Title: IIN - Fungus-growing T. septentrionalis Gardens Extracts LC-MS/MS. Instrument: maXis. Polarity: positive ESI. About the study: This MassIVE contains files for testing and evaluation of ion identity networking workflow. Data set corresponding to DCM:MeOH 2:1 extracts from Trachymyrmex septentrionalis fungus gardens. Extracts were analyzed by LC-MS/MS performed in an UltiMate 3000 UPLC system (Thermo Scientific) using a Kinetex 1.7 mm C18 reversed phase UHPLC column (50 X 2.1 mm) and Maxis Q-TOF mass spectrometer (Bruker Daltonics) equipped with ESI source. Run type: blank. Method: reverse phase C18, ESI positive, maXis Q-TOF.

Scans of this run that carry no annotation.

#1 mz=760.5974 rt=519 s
121.158 (7); 123.121 (9); 124.974 (8); 150.114 (7); 184.067 (95); 184.084 (100); 184.116 (27); 185.037 (8); 185.085 (20); 247.248 (8); 319.168 (7); 498.409 (11); 498.459 (10); 501.392 (7); 509.468 (15); 576.533 (7); 705.490 (12); 722.354 (7); 757.575 (10); 757.774 (7); 757.897 (7); 759.082 (8)

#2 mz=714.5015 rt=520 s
97.094 (19); 123.113 (13); 124.074 (13); 137.120 (12); 162.088 (12); 194.949 (13); 194.994 (100); 195.050 (22); 401.223 (13); 405.251 (12); 523.460 (42); 524.445 (29); 538.460 (18); 545.438 (12); 559.459 (31); 559.503 (13); 560.478 (14); 561.476 (13); 575.500 (42); 575.549 (21); 657.389 (14); 714.496 (20)

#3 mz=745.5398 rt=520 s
95.084 (11); 123.120 (17); 135.116 (11); 149.138 (17); 151.110 (12); 184.080 (12); 185.073 (11); 195.005 (100); 196.068 (11); 265.252 (15); 294.268 (18); 313.189 (10); 551.504 (12); 575.536 (10); 576.519 (11); 603.462 (19); 603.527 (32); 603.570 (23); 603.612 (18); 604.516 (27); 605.533 (13); 741.592 (11)

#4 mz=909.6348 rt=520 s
156.042 (100); 168.069 (75); 198.051 (75); 247.269 (18); 248.029 (19); 248.078 (20); 255.221 (21); 266.040 (61); 268.047 (18); 284.055 (72); 286.129 (20); 291.060 (19); 305.078 (44); 305.118 (29); 306.001 (30); 323.103 (79); 324.113 (19); 341.055 (21); 341.114 (82); 342.106 (51); 443.235 (20); 739.466 (39)

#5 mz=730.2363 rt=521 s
123.109 (14); 177.013 (12); 184.091 (11); 195.001 (100); 282.072 (12); 313.279 (14); 319.184 (11); 325.263 (13); 342.010 (11); 351.154 (11); 482.201 (12); 509.488 (11); 537.454 (12); 538.464 (16); 538.531 (20); 589.549 (38); 590.466 (14); 591.577 (13); 727.449 (58); 727.479 (63); 728.340 (13); 728.490 (57)

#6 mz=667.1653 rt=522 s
115.086 (11); 147.063 (29); 149.047 (37); 167.057 (29); 207.035 (26); 221.088 (22); 225.043 (28); 227.039 (18); 239.095 (35); 267.010 (30); 285.018 (17); 299.070 (28); 341.016 (100); 342.017 (30); 343.002 (19); 355.063 (44); 359.025 (93); 360.016 (33); 361.022 (14); 400.989 (16); 429.099 (16); 431.113 (11)

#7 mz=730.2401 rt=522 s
97.103 (13); 149.125 (16); 164.013 (17); 184.079 (11); 184.877 (11); 195.014 (100); 230.044 (12); 323.115 (11); 341.019 (11); 357.077 (15); 489.298 (12); 537.484 (30); 589.503 (26); 591.580 (11); 593.502 (11); 672.434 (13); 686.613 (13); 704.914 (15); 727.433 (46); 727.500 (49); 728.487 (45); 728.549 (22)

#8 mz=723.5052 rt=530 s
151.166 (39); 177.144 (43); 291.197 (34); 299.265 (83); 327.327 (34); 454.229 (45); 537.518 (72); 549.510 (36); 551.492 (86); 551.531 (100); 552.195 (36); 552.504 (66); 563.457 (33); 563.528 (40); 579.365 (79); 595.401 (60); 625.534 (55); 705.418 (38); 705.450 (34); 705.492 (36); 707.497 (41); 720.537 (67)

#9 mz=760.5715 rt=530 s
95.088 (6); 123.124 (10); 125.004 (6); 127.145 (8); 176.129 (8); 184.072 (100); 236.152 (6); 247.224 (7); 274.875 (10); 279.228 (7); 406.324 (6); 434.291 (9); 453.198 (7); 499.355 (9); 521.340 (6); 575.501 (8); 575.524 (10); 576.494 (7); 595.177 (8); 617.539 (7); 705.491 (20); 756.890 (9)

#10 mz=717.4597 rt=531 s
97.068 (7); 99.065 (5); 121.004 (5); 123.124 (5); 164.003 (13); 179.132 (5); 195.000 (100); 195.059 (8); 327.060 (8); 401.216 (6); 523.455 (10); 523.526 (6); 524.473 (7); 525.479 (6); 545.423 (5); 559.467 (7); 560.427 (5); 573.466 (8); 574.488 (6); 575.506 (8); 593.364 (6); 717.458 (17)

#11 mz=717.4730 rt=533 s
109.092 (7); 111.110 (11); 120.933 (8); 123.112 (13); 163.976 (12); 194.996 (100); 196.023 (9); 262.246 (6); 327.076 (10); 434.289 (6); 453.195 (9); 523.426 (9); 523.455 (11); 523.546 (7); 537.475 (10); 559.458 (7); 563.571 (7); 573.469 (8); 575.583 (8); 593.386 (8); 593.459 (7); 714.382 (6)

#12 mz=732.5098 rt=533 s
97.106 (7); 109.096 (9); 195.004 (100); 196.005 (8); 199.015 (7); 241.097 (7); 277.251 (10); 340.307 (7); 349.065 (7); 367.314 (9); 477.223 (8); 504.227 (7); 537.493 (17); 538.479 (9); 559.468 (15); 589.521 (18); 590.526 (16); 590.577 (11); 591.522 (11); 729.529 (7); 729.607 (8); 730.616 (7)

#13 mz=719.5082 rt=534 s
176.989 (4); 194.999 (100); 195.057 (4); 327.065 (7); 328.072 (5); 401.165 (4); 419.212 (4); 453.207 (11); 467.232 (4); 468.211 (4); 523.459 (15); 523.505 (4); 523.544 (4); 524.501 (4); 545.441 (7); 575.488 (6); 577.523 (4); 579.351 (6); 593.316 (4); 593.363 (5); 717.453 (11); 719.500 (12)

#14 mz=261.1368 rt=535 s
121.091 (79); 129.089 (100); 148.085 (88); 184.112 (41)

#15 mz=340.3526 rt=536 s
102.089 (24); 102.113 (20); 114.096 (16); 125.094 (18); 170.181 (16); 191.186 (12); 214.231 (12); 240.238 (14); 245.225 (12); 256.202 (22); 256.261 (100); 257.214 (13); 257.272 (16); 293.180 (17); 297.344 (15); 338.350 (34)

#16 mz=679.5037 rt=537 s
95.094 (19); 151.194 (15); 173.109 (14); 213.174 (15); 239.247 (15); 269.263 (19); 299.260 (16); 313.249 (21); 385.284 (17); 509.458 (17); 523.399 (20); 523.473 (59); 523.542 (18); 525.494 (19); 537.400 (32); 537.495 (100); 538.413 (34); 538.448 (26); 538.501 (33); 538.549 (17); 675.944 (17); 676.548 (21)

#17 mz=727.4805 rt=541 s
153.164 (16); 164.019 (34); 171.104 (19); 174.141 (28); 177.172 (15); 195.006 (74); 210.060 (16); 281.259 (15); 299.236 (28); 300.272 (21); 319.236 (27); 374.217 (20); 511.495 (16); 535.491 (18); 537.507 (62); 552.484 (17); 552.516 (24); 564.506 (24); 589.529 (100); 632.580 (21); 723.484 (18); 725.171 (26)

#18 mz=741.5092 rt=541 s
135.113 (17); 165.140 (18); 176.978 (19); 184.084 (17); 195.006 (78); 199.987 (15); 223.132 (19); 299.266 (18); 387.111 (14); 423.213 (20); 498.240 (18); 523.472 (35); 524.468 (20); 551.512 (68); 573.450 (15); 603.482 (22); 603.547 (56); 619.454 (19); 702.603 (19); 730.966 (19); 739.479 (27); 741.506 (100)

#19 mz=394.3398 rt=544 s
109.116 (36); 126.025 (27); 133.908 (19); 134.100 (73); 135.113 (38); 136.104 (26); 170.022 (31); 191.095 (36); 214.180 (23); 268.120 (37); 275.275 (43); 322.232 (12); 322.264 (100); 323.266 (86); 324.262 (14); 355.255 (26); 369.350 (18)

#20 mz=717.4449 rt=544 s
98.104 (5); 121.111 (4); 164.015 (6); 176.996 (6); 195.004 (100); 225.209 (4); 453.232 (9); 461.240 (4); 467.235 (4); 467.270 (4); 523.473 (16); 524.453 (6); 545.444 (4); 545.533 (4); 551.509 (8); 560.467 (4); 576.517 (4); 579.363 (6); 593.377 (6); 594.369 (6); 617.555 (5); 717.445 (7)

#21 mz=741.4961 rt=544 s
95.086 (17); 135.120 (18); 149.050 (26); 167.062 (18); 176.993 (15); 194.997 (31); 198.964 (26); 199.995 (22); 210.222 (17); 233.233 (17); 254.122 (19); 285.015 (19); 339.317 (19); 355.302 (17); 437.387 (15); 441.232 (20); 523.485 (24); 603.567 (25); 604.555 (17); 688.377 (16); 739.459 (32); 741.503 (100)

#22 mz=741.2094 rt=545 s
147.075 (20); 149.041 (30); 167.063 (33); 221.094 (33); 225.052 (51); 239.074 (25); 239.102 (37); 281.058 (70); 282.077 (29); 299.076 (100); 300.056 (27); 300.071 (28); 326.982 (20); 341.016 (52); 341.061 (27); 345.020 (18); 355.056 (28); 355.109 (23); 359.042 (53); 414.999 (21); 415.076 (38); 416.070 (22)

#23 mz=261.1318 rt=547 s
147.100 (63); 167.060 (76); 184.094 (100); 218.153 (84); 220.871 (82); 247.059 (34)

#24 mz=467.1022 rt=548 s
177.047 (11); 207.024 (7); 225.041 (3); 273.079 (7); 285.232 (5); 290.867 (8); 291.005 (7); 299.055 (11); 324.185 (7); 363.020 (9); 378.054 (8); 381.126 (9); 383.353 (7); 433.823 (10); 465.279 (5); 467.098 (100)

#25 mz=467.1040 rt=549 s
150.044 (7); 207.213 (5); 214.098 (4); 215.098 (3); 257.267 (5); 284.029 (3); 299.068 (4); 343.010 (4); 384.345 (5); 413.810 (4); 460.489 (4); 464.550 (2); 465.235 (3); 467.106 (100)

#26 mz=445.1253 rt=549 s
147.037 (15); 147.061 (26); 147.086 (17); 149.056 (40); 151.044 (14); 167.034 (28); 167.072 (25); 207.012 (20); 207.036 (15); 225.013 (22); 225.045 (59); 227.044 (14); 299.063 (13); 324.968 (21); 325.985 (12); 341.019 (100); 342.042 (16); 342.996 (16); 343.062 (14); 359.048 (40); 360.031 (17); 443.346 (15)

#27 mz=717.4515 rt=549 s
194.999 (100); 195.987 (9); 327.071 (33); 453.174 (15); 453.226 (11); 453.264 (17); 467.304 (10); 523.416 (34); 523.465 (24); 523.577 (15); 524.485 (14); 573.400 (13); 575.502 (14); 579.289 (11); 579.342 (15); 579.394 (9); 593.307 (25); 593.376 (23); 593.419 (14); 593.478 (10); 594.376 (16); 594.419 (11)

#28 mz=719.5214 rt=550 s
95.076 (5); 195.001 (100); 327.044 (6); 327.074 (10); 453.169 (7); 453.225 (12); 453.263 (19); 467.233 (11); 523.461 (10); 524.467 (7); 545.404 (7); 563.449 (6); 563.523 (7); 579.355 (9); 580.371 (11); 593.382 (18); 593.420 (12); 594.389 (14); 594.456 (7); 717.480 (11); 717.543 (9); 719.522 (17)

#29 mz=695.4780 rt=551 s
95.089 (52); 109.104 (28); 123.119 (28); 299.257 (41); 523.370 (35); 523.406 (34); 523.445 (59); 523.508 (43); 524.454 (28); 524.490 (31); 524.523 (25); 537.385 (49); 537.424 (24); 537.480 (80); 538.496 (62); 539.467 (22); 551.408 (37); 551.496 (100); 552.499 (84); 552.590 (41); 552.712 (26); 553.501 (31)

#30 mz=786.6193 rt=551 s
98.988 (7); 124.093 (7); 149.120 (6); 179.169 (6); 184.042 (26); 184.081 (100); 184.133 (8); 186.072 (8); 285.910 (6); 291.047 (7); 327.288 (8); 496.186 (6); 523.488 (8); 585.274 (7); 645.603 (6); 727.465 (6); 741.670 (6); 751.522 (8); 782.882 (8); 783.618 (7); 784.170 (13); 786.628 (8)
